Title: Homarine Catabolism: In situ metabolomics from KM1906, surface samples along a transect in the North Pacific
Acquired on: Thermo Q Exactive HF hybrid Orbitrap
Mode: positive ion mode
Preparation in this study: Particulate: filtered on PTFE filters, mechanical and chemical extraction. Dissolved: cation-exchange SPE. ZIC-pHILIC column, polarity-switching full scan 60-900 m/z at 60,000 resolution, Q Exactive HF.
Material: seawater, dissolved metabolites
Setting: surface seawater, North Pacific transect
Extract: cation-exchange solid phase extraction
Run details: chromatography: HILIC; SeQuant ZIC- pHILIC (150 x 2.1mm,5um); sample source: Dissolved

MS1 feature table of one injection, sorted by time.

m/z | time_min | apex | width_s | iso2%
160.097 | 6.87 | 2.3e4 | 9 | -
208.181 | 6.87 | 2.3e4 | 72 | -
222.113 | 6.89 | 1.8e4 | 15 | -
180.066 | 6.90 | 2.4e4 | 28 | -
152.071 | 6.90 | 2.3e4 | 42 | -
182.027 | 6.90 | 1.7e4 | 13 | -
136.112 | 6.90 | 1.6e4 | 14 | -
228.123 | 6.90 | 1.5e4 | 5 | -
475.298 | 6.90 | 1.5e4 | 8 | -
122.060 | 6.90 | 1.5e4 | 10 | -
97.065 | 6.92 | 2.5e4 | 72 | -
226.211 | 6.92 | 2.2e4 | 46 | -
198.076 | 6.92 | 1.9e4 | 19 | -
240.232 | 6.92 | 1.7e4 | 10 | -
521.359 | 6.92 | 1.7e4 | 7 | -
114.105 | 6.92 | 1.7e4 | 26 | -
212.165 | 6.92 | 1.6e4 | 21 | -
209.043 | 6.92 | 1.6e4 | 13 | -
285.973 | 6.94 | 7.0e4 | 24 | -
457.069 | 6.94 | 4.3e4 | 21 | -
351.945 | 6.94 | 2.8e4 | 22 | -
63.064 | 6.94 | 1.6e4 | 45 | -
89.060 | 6.94 | 1.5e4 | 13 | -
492.049 | 6.95 | 2.9e4 | 21 | -
246.985 | 6.95 | 1.8e4 | 13 | -
515.125 | 6.95 | 1.5e4 | 7 | -
179.064 | 6.97 | 2.0e4 | 74 | -
90.111 | 6.97 | 1.5e4 | 8 | -
161.012 | 6.98 | 2.1e4 | 19 | -
330.264 | 6.98 | 1.9e4 | 58 | -
227.201 | 6.98 | 1.6e4 | 28 | -
288.012 | 7.00 | 3.0e4 | 27 | -
267.963 | 7.00 | 2.3e4 | 17 | -
162.985 | 7.00 | 2.2e4 | 12 | -
99.038 | 7.00 | 2.1e4 | 17 | -
188.948 | 7.00 | 1.6e4 | 5 | -
292.133 | 7.00 | 1.5e4 | 8 | -
149.117 | 7.01 | 2.3e4 | 72 | -
425.267 | 7.01 | 2.1e4 | 6 | -
145.986 | 7.01 | 1.9e4 | 49 | -
167.005 | 7.01 | 1.8e4 | 14 | -
175.102 | 7.01 | 1.6e4 | 10 | -
344.076 | 7.01 | 1.6e4 | 9 | -
65.027 | 7.01 | 1.6e4 | 9 | -
234.134 | 7.01 | 1.5e4 | 27 | -
468.973 | 7.03 | 6.1e4 | 17 | -
446.991 | 7.03 | 2.3e4 | 17 | -
265.025 | 7.03 | 1.8e4 | 14 | -
269.057 | 7.04 | 7.8e4 | 24 | -
113.060 | 7.04 | 1.6e4 | 11 | -
145.170 | 7.04 | 1.6e4 | 10 | -
112.051 | 7.06 | 5.8e4 | 27 | -
127.087 | 7.06 | 2.6e4 | 94 | -
108.081 | 7.06 | 2.3e4 | 73 | -
101.060 | 7.06 | 2.0e4 | 80 | -
186.953 | 7.07 | 3.6e4 | 288 | -
162.113 | 7.07 | 3.6e4 | 23 | -
154.086 | 7.07 | 2.7e4 | 33 | -
114.055 | 7.07 | 2.5e4 | 25 | -
99.025 | 7.07 | 2.5e4 | 22 | -
176.093 | 7.07 | 2.0e4 | 14 | -
126.053 | 7.07 | 2.0e4 | 14 | -
213.114 | 7.07 | 1.6e4 | 18 | -
153.077 | 7.07 | 1.6e4 | 19 | -
261.955 | 7.09 | 2.4e4 | 14 | -
162.106 | 7.09 | 2.0e4 | 20 | -
191.128 | 7.09 | 1.9e4 | 15 | -
160.023 | 7.09 | 1.9e4 | 42 | -
216.123 | 7.09 | 1.8e4 | 9 | -
239.128 | 7.09 | 1.7e4 | 9 | -
244.118 | 7.09 | 1.6e4 | 23 | -
226.108 | 7.10 | 1.8e4 | 22 | -
371.327 | 7.10 | 1.8e4 | 10 | -
278.203 | 7.10 | 1.7e4 | 7 | -
114.128 | 7.10 | 1.6e4 | 26 | -
208.118 | 7.12 | 3.3e4 | 19 | -
330.959 | 7.12 | 2.5e4 | 24 | -
356.990 | 7.12 | 2.3e4 | 10 | -
95.019 | 7.12 | 2.0e4 | 39 | -
111.081 | 7.12 | 2.0e4 | 10 | -
75.056 | 7.13 | 7.3e4 | 34 | -
251.223 | 7.13 | 2.2e4 | 28 | -
105.034 | 7.13 | 1.8e4 | 18 | -
116.045 | 7.13 | 1.8e4 | 18 | -
142.080 | 7.15 | 4.5e4 | 12 | -
104.107 | 7.15 | 2.8e4 | 65 | -
268.155 | 7.15 | 1.8e4 | 12 | -
189.124 | 7.15 | 1.7e4 | 8 | -
154.050 | 7.17 | 4.5e4 | 23 | -
188.128 | 7.17 | 2.5e4 | 89 | -
214.984 | 7.17 | 2.2e4 | 7 | -
243.055 | 7.17 | 2.2e4 | 13 | -
467.119 | 7.18 | 2.3e4 | 10 | -
159.157 | 7.18 | 1.5e4 | 6 | -
67.042 | 7.20 | 4.1e4 | 9 | -
73.085 | 7.20 | 3.0e4 | 112 | -
316.189 | 7.20 | 1.7e4 | 6 | -
142.004 | 7.20 | 1.6e4 | 73 | -
87.056 | 7.21 | 4.2e4 | 11 | -
178.986 | 7.21 | 4.0e4 | 52 | -
411.056 | 7.21 | 3.5e4 | 10 | -
147.081 | 7.21 | 2.7e4 | 21 | -
230.085 | 7.21 | 2.4e4 | 41 | -
340.349 | 7.21 | 2.0e4 | 19 | -
536.166 | 7.23 | 3.2e4 | 22 | -
200.968 | 7.23 | 3.2e4 | 11 | -
157.097 | 7.23 | 2.8e4 | 25 | -
313.176 | 7.23 | 2.6e4 | 10 | -
105.070 | 7.23 | 1.8e4 | 13 | -
332.186 | 7.24 | 2.5e4 | 5 | -
178.123 | 7.24 | 2.3e4 | 49 | -
126.128 | 7.24 | 2.2e4 | 84 | -
196.081 | 7.24 | 2.0e4 | 20 | -
119.084 | 7.24 | 1.9e4 | 6 | -
90.917 | 7.26 | 3.0e4 | 7 | -
261.144 | 7.26 | 2.5e4 | 24 | -
162.985 | 7.27 | 2.8e4 | 19 | -
158.081 | 7.27 | 2.1e4 | 43 | -
105.045 | 7.29 | 4.4e4 | 108 | -
199.127 | 7.29 | 3.7e4 | 19 | -
148.097 | 7.29 | 3.6e4 | 20 | -
243.207 | 7.29 | 2.7e4 | 38 | -
108.927 | 7.29 | 2.3e4 | 9 | -
136.994 | 7.30 | 4.5e4 | 22 | -
355.935 | 7.30 | 2.8e4 | 8 | -
193.134 | 7.30 | 2.8e4 | 16 | -
164.971 | 7.30 | 1.9e4 | 7 | -
68.050 | 7.30 | 1.7e4 | 11 | -
60.065 | 7.32 | 6.6e4 | 70 | -
191.111 | 7.32 | 5.5e4 | 172 | -
115.948 | 7.32 | 5.3e4 | 14 | -
73.077 | 7.32 | 4.6e4 | 188 | -
199.169 | 7.32 | 3.4e4 | 31 | -
411.056 | 7.32 | 3.4e4 | 26 | -
104.969 | 7.32 | 3.3e4 | 19 | -
216.067 | 7.32 | 2.9e4 | 21 | -
99.092 | 7.32 | 2.7e4 | 49 | -
91.051 | 7.32 | 2.7e4 | 17 | -
142.080 | 7.33 | 4.7e4 | 21 | -
166.975 | 7.33 | 3.3e4 | 25 | -
222.113 | 7.33 | 3.1e4 | 22 | -
78.956 | 7.33 | 2.8e4 | 21 | -
153.091 | 7.33 | 2.4e4 | 12 | -
160.023 | 7.33 | 2.2e4 | 14 | -
256.059 | 7.35 | 5.9e4 | 10 | -
181.140 | 7.35 | 3.8e4 | 15 | -
384.359 | 7.35 | 3.5e4 | 29 | -
219.048 | 7.35 | 2.8e4 | 7 | -
112.087 | 7.35 | 2.6e4 | 21 | -
252.025 | 7.35 | 2.6e4 | 6 | -
198.149 | 7.35 | 2.5e4 | 64 | -
84.081 | 7.35 | 1.9e4 | 14 | -
187.127 | 7.36 | 3.7e4 | 42 | -
135.011 | 7.36 | 3.1e4 | 18 | -
77.039 | 7.36 | 3.0e4 | 39 | -
164.137 | 7.36 | 2.5e4 | 24 | -
165.139 | 7.36 | 1.9e4 | 9 | -
165.988 | 7.38 | 7.5e4 | 23 | -
100.937 | 7.38 | 7.4e4 | 21 | -
181.646 | 7.38 | 4.8e4 | 21 | -
180.380 | 7.38 | 4.5e4 | 21 | -
163.001 | 7.38 | 4.1e4 | 16 | -
190.050 | 7.38 | 3.6e4 | 137 | -
90.917 | 7.38 | 2.8e4 | 11 | -
227.266 | 7.39 | 3.9e4 | 32 | -
357.099 | 7.39 | 3.6e4 | 14 | -
212.212 | 7.39 | 3.5e4 | 94 | -
193.095 | 7.39 | 3.3e4 | 48 | -
60.058 | 7.39 | 3.1e4 | 21 | -
128.144 | 7.39 | 2.9e4 | 81 | -
356.990 | 7.39 | 2.4e4 | 25 | -
175.072 | 7.41 | 4.7e4 | 24 | -
155.154 | 7.41 | 4.0e4 | 21 | -
150.965 | 7.41 | 3.0e4 | 20 | -
382.130 | 7.41 | 2.6e4 | 8 | -
262.144 | 7.41 | 2.5e4 | 5 | -
330.264 | 7.41 | 2.5e4 | 18 | -
169.122 | 7.41 | 2.0e4 | 10 | -
520.356 | 7.41 | 1.9e4 | 42 | -
172.097 | 7.42 | 3.9e4 | 68 | -
198.185 | 7.42 | 2.7e4 | 30 | -
213.094 | 7.42 | 2.5e4 | 15 | -
145.995 | 7.42 | 2.0e4 | 6 | -
240.919 | 7.44 | 3.6e4 | 72 | -
124.040 | 7.44 | 3.4e4 | 24 | -
123.971 | 7.44 | 2.0e4 | 7 | -
148.039 | 7.45 | 3.4e4 | 13 | -
227.263 | 7.45 | 2.9e4 | 5 | -
401.888 | 7.45 | 2.3e4 | 9 | -
86.097 | 7.47 | 4.8e4 | 76 | -
141.066 | 7.47 | 3.8e4 | 21 | -
413.052 | 7.47 | 2.7e4 | 11 | -
108.081 | 7.47 | 2.4e4 | 17 | -
382.877 | 7.48 | 2.4e4 | 5 | -
119.084 | 7.50 | 6.3e4 | 21 | -
139.143 | 7.50 | 6.1e4 | 8 | -
126.105 | 7.50 | 5.3e4 | 15 | -
329.280 | 7.50 | 4.2e4 | 106 | -
478.866 | 7.50 | 3.5e4 | 31 | -
204.123 | 7.50 | 3.5e4 | 22 | -
